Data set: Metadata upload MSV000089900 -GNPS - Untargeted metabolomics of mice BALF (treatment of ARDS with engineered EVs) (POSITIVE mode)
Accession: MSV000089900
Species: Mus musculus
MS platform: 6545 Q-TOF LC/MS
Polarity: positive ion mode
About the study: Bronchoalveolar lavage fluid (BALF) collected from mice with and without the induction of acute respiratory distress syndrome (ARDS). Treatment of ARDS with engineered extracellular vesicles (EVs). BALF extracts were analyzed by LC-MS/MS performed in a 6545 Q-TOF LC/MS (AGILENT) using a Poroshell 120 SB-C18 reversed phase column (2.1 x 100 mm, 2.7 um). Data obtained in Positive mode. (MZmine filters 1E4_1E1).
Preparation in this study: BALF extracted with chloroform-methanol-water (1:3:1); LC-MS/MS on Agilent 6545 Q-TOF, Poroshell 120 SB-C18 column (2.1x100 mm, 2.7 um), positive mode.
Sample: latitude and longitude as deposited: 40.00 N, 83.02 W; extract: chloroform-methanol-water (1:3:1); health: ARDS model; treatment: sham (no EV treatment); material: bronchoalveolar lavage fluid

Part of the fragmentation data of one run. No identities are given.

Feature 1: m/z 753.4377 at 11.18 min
<moz>753.437 738.085 751.038 744.560 751.720 744.722 751.615 751.204 751.262 740.747 681.936 701.274 690.474 729.326 751.497 734.180 749.922 750.769 731.352 747.250 708.407 81.038 750.320 674.034 91.054 70.010</moz>
<relInt>1000 100 79 62 57 56 56 54 53 53 52 52 51 51 51 51 51 51 51 49 45 36 33 33 31 30</relInt>

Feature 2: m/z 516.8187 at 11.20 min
<moz>516.818 133.086 221.139 89.059 265.168 309.193 102.069 463.784 472.799 73.027 507.312 177.113 199.127</moz>
<relInt>1000 51 27 26 22 14 11 11 10 10 10 10 10</relInt>

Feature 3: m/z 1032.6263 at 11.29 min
<moz>1032.625 1021.771 133.085 1028.133 1029.086 1030.909 962.688 1027.792 960.900 1026.897 1029.900 137.093 1021.890 442.286 89.060 821.722 1006.161 661.408 486.299 139.110 629.568 982.476 1027.856 1028.277</moz>
<relInt>1000 101 65 51 51 50 50 49 49 31 22 19 18 17 16 15 15 14 14 12 11 10 8 7</relInt>

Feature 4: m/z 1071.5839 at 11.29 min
<moz>1071.583 1069.756 1068.520 1066.400 994.117 926.396 823.934 981.132 1069.651 874.179 895.052 809.071 1068.390 1066.529 1069.841 260.914 1068.674 1069.417</moz>
<relInt>1000 66 65 65 65 65 64 64 63 51 30 9 8 8 6 6 6 5</relInt>

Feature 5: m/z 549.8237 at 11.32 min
<moz>549.824 210.119 232.134 89.058 177.111 254.142 298.166 133.085 188.101 166.087 276.158</moz>
<relInt>1000 18 18 17 17 16 13 13 12 10 9</relInt>

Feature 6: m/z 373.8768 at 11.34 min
<moz>373.875 144.078 89.059 276.162 154.068 243.120 243.148 221.140 367.206 133.082 327.143 367.872</moz>
<relInt>1000 39 31 24 20 18 16 11 9 7 6 5</relInt>

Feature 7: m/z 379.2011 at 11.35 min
<moz>379.199 89.061 133.083 218.102 132.057 124.085 365.154 364.858 240.112 177.112 131.027 284.136 358.174 111.044 303.111 350.175 262.125 321.120 199.079 316.393 196.087 123.867 91.053</moz>
<relInt>1000 126 50 46 45 45 37 31 28 25 24 16 14 14 13 12 11 11 8 8 8 8 7</relInt>

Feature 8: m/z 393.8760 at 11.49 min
<moz>393.876 374.232 95.044 373.904</moz>
<relInt>1000 9 7 7</relInt>

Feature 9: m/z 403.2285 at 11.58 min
<moz>403.227 396.896 102.067 368.204 144.078 397.891 191.771 353.189 221.116 89.060 221.137 348.895 243.123</moz>
<relInt>1000 40 24 24 22 21 19 14 7 6 6 6 5</relInt>

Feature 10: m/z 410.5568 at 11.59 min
<moz>89.060 243.112 214.124 232.128 213.776 257.816 265.134 210.119 243.132 283.109 254.146 190.104 224.261 67.013 188.103 408.909 166.081 199.122 408.705</moz>
<relInt>1000 718 613 613 400 358 316 279 278 257 211 209 174 168 157 148 136 86 81</relInt>

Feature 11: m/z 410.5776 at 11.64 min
<moz>265.160 232.128 177.114 133.086 257.817 254.142 89.058 243.156 188.100 276.156 166.089 403.935 287.168 331.868 395.895 309.194</moz>
<relInt>1000 989 986 944 859 818 734 685 522 444 436 430 414 357 330 304</relInt>

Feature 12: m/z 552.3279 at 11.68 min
<moz>552.329 538.333 538.832 539.325 540.408 205.104 177.114 124.076 73.026 243.153 221.138 540.476 547.443 486.800 161.083 481.926 494.302 249.125 89.057 529.827 267.141 540.542 550.280 538.411 441.274 530.321 539.467 287.303 219.124 377.217 538.754</moz>
<relInt>1000 220 112 67 51 46 43 30 30 29 26 23 18 17 16 15 14 14 13 10 10 9 9 8 8 8 8 8 8 7 7</relInt>

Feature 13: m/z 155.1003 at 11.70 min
<moz>80.054 73.030 123.005 111.071 102.054 133.088 124.907 144.074 89.059 155.100 74.028 80.079 111.094</moz>
<relInt>1000 672 484 445 369 368 287 241 208 142 85 79 40</relInt>

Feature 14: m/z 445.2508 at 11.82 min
<moz>445.250 131.062 277.816 89.061 292.142 263.145 351.180 380.883</moz>
<relInt>1000 14 12 10 10 9 8 7</relInt>

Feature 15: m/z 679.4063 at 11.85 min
<moz>679.412 648.899 649.396 677.145 677.290 676.963 649.901 669.676 500.409 666.093 676.257 672.104 675.871 665.398 672.364 472.082 677.062 648.384 656.346 474.296 677.242 656.845 676.332 635.379 582.860 76.091 670.381</moz>
<relInt>1000 313 264 105 102 100 90 87 86 86 86 85 85 64 51 47 35 31 30 28 27 26 24 22 22 20 19</relInt>

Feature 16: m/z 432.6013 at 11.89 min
<moz>133.086 221.139 243.152 265.166 177.114 287.175 199.127 309.191 80.053 89.060 155.098 87.046 323.866 397.253 331.206 353.720 375.234 90.064 331.713 200.127</moz>
<relInt>1000 751 705 649 485 346 326 227 209 195 186 162 155 126 120 92 86 81 76 71</relInt>

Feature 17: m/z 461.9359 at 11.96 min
<moz>221.140 243.153 265.167 199.126 133.086 309.193 353.221 287.177 177.110 89.061 168.106 455.260 124.083 419.756 155.102 309.165 455.924 266.172 455.943 456.288 441.270 222.141 439.213 113.060 279.843 323.146</moz>
<relInt>1000 680 530 460 444 385 379 343 301 270 243 235 233 196 181 158 155 127 122 114 113 112 100 95 94 91</relInt>

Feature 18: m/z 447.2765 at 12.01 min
<moz>447.275 243.156 177.114 221.142 199.124 89.058 133.087 309.190 124.083 265.164 309.682 331.201 287.180</moz>
<relInt>1000 66 57 52 34 24 24 22 12 12 11 10 9</relInt>

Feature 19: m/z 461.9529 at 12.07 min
<moz>461.952 243.152 265.166 221.140 177.113 199.126 287.177 309.190 89.060 133.087 353.220 397.239 375.235 324.203 367.889 331.204 375.734</moz>
<relInt>1000 57 46 39 38 29 28 26 23 19 11 10 7 7 7 5 5</relInt>

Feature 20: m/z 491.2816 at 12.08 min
<moz>491.281 484.944 287.690 221.136 461.937 364.211 221.106 87.041 145.021 117.089 476.933 485.662 89.060</moz>
<relInt>1000 28 21 13 12 11 9 8 7 7 6 6 5</relInt>

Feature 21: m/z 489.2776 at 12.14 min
<moz>489.276 177.115 459.918 482.759 482.181 117.091 205.088</moz>
<relInt>1000 21 20 15 13 6 6</relInt>

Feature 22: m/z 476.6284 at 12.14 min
<moz>221.141 243.155 265.167 177.113 199.129 353.218 287.682 133.086 309.189 89.061 287.178 331.200 155.097 311.202 117.089 323.870 146.095 279.840 265.833 288.180 441.273</moz>
<relInt>1000 904 583 574 550 498 339 336 324 314 208 203 200 120 117 108 102 101 100 96 96</relInt>

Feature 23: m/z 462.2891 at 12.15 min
<moz>462.284 243.154 221.140 287.180 265.166 133.084 199.127 375.229 433.265 368.237 155.099 353.220 221.048 131.068 371.230 89.060 398.291 146.092 331.211 177.110 331.705 309.190 351.204 309.693 441.268 244.152 128.155</moz>
<relInt>1000 172 94 74 71 63 50 44 39 38 38 34 29 28 28 24 19 19 18 16 14 14 13 13 12 11 10</relInt>

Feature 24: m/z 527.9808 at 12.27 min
<moz>527.981 89.059 133.086 301.845 243.148 397.748 199.121 298.169 210.119 276.157 166.088 177.112</moz>
<relInt>1000 16 13 10 8 6 6 6 6 5 5 5</relInt>

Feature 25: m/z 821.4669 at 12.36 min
<moz>821.463 133.087 814.894 811.411 818.996 177.111 791.463 460.246 813.980 726.892 818.110</moz>
<relInt>1000 24 20 20 19 15 14 10 9 6 6</relInt>

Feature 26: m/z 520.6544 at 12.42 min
<moz>520.654 243.154 265.162 375.233 353.217 221.139 441.273 485.297 124.081 133.088 177.113 441.764 500.524 203.127 505.975 369.252</moz>
<relInt>1000 31 29 25 24 21 15 15 15 13 13 10 7 7 6 5</relInt>

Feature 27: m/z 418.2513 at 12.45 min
<moz>418.252 221.140 199.127 413.257 89.060 177.112 243.149 413.019 301.846 301.164 166.087 265.167 257.819 133.085 375.219 315.203 348.204 316.858 73.065 409.783 413.733 133.098 111.058 336.951 222.145 393.211 363.920</moz>
<relInt>1000 62 51 50 47 43 42 33 28 24 24 23 22 21 20 18 17 17 16 15 14 13 13 10 10 9 9</relInt>

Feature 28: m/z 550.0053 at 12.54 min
<moz>550.004 265.168 102.068 221.137 177.109 544.335 309.192 243.153 183.104 485.290 287.183 441.774 117.092 370.056 131.072 547.326 463.291 506.298 507.812 397.240</moz>
<relInt>1000 40 27 19 18 15 13 11 9 9 9 8 8 7 7 7 7 7 6 6</relInt>

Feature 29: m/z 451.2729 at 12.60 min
<moz>451.271 265.164 446.273 331.202 243.151 446.037 301.842 221.140 199.126 446.522 133.087 89.059 345.867 146.087 360.877 155.100 257.813 177.109 323.863 353.218 316.845 442.968 210.115</moz>
<relInt>1000 58 56 46 43 36 32 29 29 25 22 22 22 17 17 17 16 16 13 13 11 11 11</relInt>

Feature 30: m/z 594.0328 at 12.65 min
<moz>594.032 265.167 221.140 243.154 133.085 463.283 199.123 177.112 89.060 87.043 397.746 102.067</moz>
<relInt>1000 21 17 16 15 13 10 9 8 6 6 5</relInt>

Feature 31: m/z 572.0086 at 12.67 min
<moz>89.060 133.086 177.111 80.054 87.046 144.079 73.027 102.068 221.140 190.118 111.057 90.059 67.015 58.041 122.068 569.314 195.124 91.064 178.118 131.070 134.087 210.112 73.066 426.739 155.096 394.211 305.219 259.083 347.167 349.185 437.230 124.079 201.105 90.072</moz>
<relInt>1000 465 180 128 110 103 94 88 81 79 69 66 64 58 56 52 51 43 42 42 36 36 34 32 32 31 31 29 27 23 22 22 22 20</relInt>

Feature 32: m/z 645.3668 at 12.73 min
<moz>645.372 89.062 102.066 624.390 577.556 638.060 603.839 485.783 87.044 133.086 398.248 624.015 517.281 144.077 177.114 551.342 638.028 576.544 629.341 621.520 638.304</moz>
<relInt>1000 19 17 16 16 15 14 12 10 10 9 9 8 8 8 6 6 6 5 5 5</relInt>

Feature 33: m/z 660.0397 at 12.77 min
<moz>660.039 622.385 646.156 133.089 185.117 629.024 551.313 155.064 529.588 161.117 652.727 648.554 624.789 113.056 523.207</moz>
<relInt>1000 14 13 11 10 10 9 9 9 8 8 7 6 6 5</relInt>

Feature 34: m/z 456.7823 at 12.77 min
<moz>456.784 243.152 199.127 309.190 89.061 133.086 102.068 265.167 287.176 386.239 453.020 273.836 367.889 177.114 190.114 446.270 289.165 295.194 412.249 287.823 280.178 221.148 161.120</moz>
<relInt>1000 83 71 70 58 54 39 34 27 25 25 24 22 20 19 18 15 15 15 14 14 12 12</relInt>

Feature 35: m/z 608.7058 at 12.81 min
<moz>608.707 265.164 243.154 73.063 89.060 177.115 221.141 309.192 441.277 471.475 507.321 190.120 463.786 547.335 371.222 573.352 463.281 499.980 168.108 551.329 418.247 133.082 529.432 602.991 591.356 287.184</moz>
<relInt>1000 64 42 31 31 29 28 24 23 23 16 15 14 13 12 12 11 11 10 10 10 8 8 8 7 7</relInt>

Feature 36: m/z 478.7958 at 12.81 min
<moz>478.796 265.168 177.112 221.141 287.180 199.126 411.919 441.277 89.060 309.192 265.831 353.218 414.872 235.813 331.203 279.840 309.665 243.151 111.073 200.129 280.869 133.084 280.180 477.102 161.117 457.037 431.020</moz>
<relInt>1000 59 56 49 29 23 22 22 21 20 16 14 14 14 14 14 13 11 10 10 10 10 10 10 9 9 9</relInt>

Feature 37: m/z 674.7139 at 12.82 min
<moz>674.716 659.008 251.824 649.229 670.103 660.034 658.696 567.888 668.373 567.923 177.105 653.378 664.572 588.282 511.517 179.101</moz>
<relInt>1000 19 15 15 14 13 9 9 8 7 6 6 6 5 5 5</relInt>

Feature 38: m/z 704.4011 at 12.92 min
<moz>704.401 700.732 640.171 702.746 676.949 207.108 697.050 700.679 644.160 541.707 698.700 640.094 689.328 688.718 683.297 689.720 442.122</moz>
<relInt>1000 15 11 10 10 10 10 10 10 10 10 6 6 6 6 5 5</relInt>

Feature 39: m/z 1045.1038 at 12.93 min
<moz>1045.104 918.397</moz>
<relInt>1000 10</relInt>

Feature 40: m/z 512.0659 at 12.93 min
<moz>512.064 265.163 243.153 323.868 221.138 177.110 287.682 80.053 87.042 89.061 199.127 133.086 73.065 190.120 279.837 338.877 419.254 426.930 496.250 474.288 441.937 441.269 415.258 398.255 309.196 124.079 324.202 471.291 310.198</moz>
<relInt>1000 31 30 23 21 20 17 17 16 15 15 14 14 13 11 11 11 10 10 10 9 9 9 8 8 8 7 7 6</relInt>
